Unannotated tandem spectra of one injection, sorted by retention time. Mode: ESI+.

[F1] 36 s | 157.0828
157.0841:100 140.0547:6 133.9765:5 125.0066:9 113.0369:6 111.0724:5 106.9922:14 99.0436:12 97.0630:5 90.9486:7

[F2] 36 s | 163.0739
163.0747:100 146.0609:16 145.0865:13 144.0314:9 134.0289:10 127.0732:30 124.0104:9 118.9453:10 105.0340:44 105.0167:9

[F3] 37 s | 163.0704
151.0387:8 139.0481:5 127.0701:10 117.9790:6 115.9664:10 105.0334:100 99.0777:6 91.0518:5

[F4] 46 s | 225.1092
225.1079:100 208.0063:7 205.0211:7 190.9572:8 155.9754:7 149.0599:9 130.9769:7 105.0370:13 95.0467:7 88.9676:7

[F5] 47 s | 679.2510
411.4959:4 366.1379:23 366.0867:3 365.1367:100 338.1071:12 337.1066:67 337.0718:7 336.9405:4 262.0977:4 163.0753:3

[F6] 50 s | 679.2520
543.1597:3 471.5339:2 380.0637:2 367.1409:5 366.1394:23 366.1013:3 365.1359:100 365.0781:7 338.1115:9 337.1070:56

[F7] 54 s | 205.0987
205.0986:14 189.0744:9 188.0692:100 182.0609:7 165.0662:9 160.0751:7 159.0953:7 146.0610:38 138.0598:7 133.0369:9

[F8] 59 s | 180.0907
180.0901:100 173.0471:4 171.0855:90 171.0402:6 162.0784:7 162.0533:6 151.0349:5 143.1069:11 135.0490:5 125.0975:9

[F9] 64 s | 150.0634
150.0612:52 126.0441:9 118.0467:9 110.0063:11 108.0253:12 106.0373:15 106.0122:6 105.0328:100 81.0662:9 78.0285:8

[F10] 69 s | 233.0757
233.0786:100 225.0182:4 215.0308:7 197.0137:13 162.8949:3 160.0954:6 158.0612:7 154.9523:7 144.0816:9 125.1045:7

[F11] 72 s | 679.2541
582.0837:3 388.0573:3 367.1501:5 366.1387:21 365.1355:100 338.1103:8 338.0061:3 337.9669:3 337.1042:44 133.0602:3

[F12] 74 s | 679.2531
412.9926:3 367.1403:4 366.1385:22 365.1352:100 365.0414:5 338.1592:2 337.1035:61 243.1006:3 204.9814:3 163.0756:4

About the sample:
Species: Homo sapiens
Instrument: maXis
Preparation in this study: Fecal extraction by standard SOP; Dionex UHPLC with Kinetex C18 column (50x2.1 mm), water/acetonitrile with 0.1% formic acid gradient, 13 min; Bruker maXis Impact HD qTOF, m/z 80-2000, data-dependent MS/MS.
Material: feces
Data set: Danone fermentation study
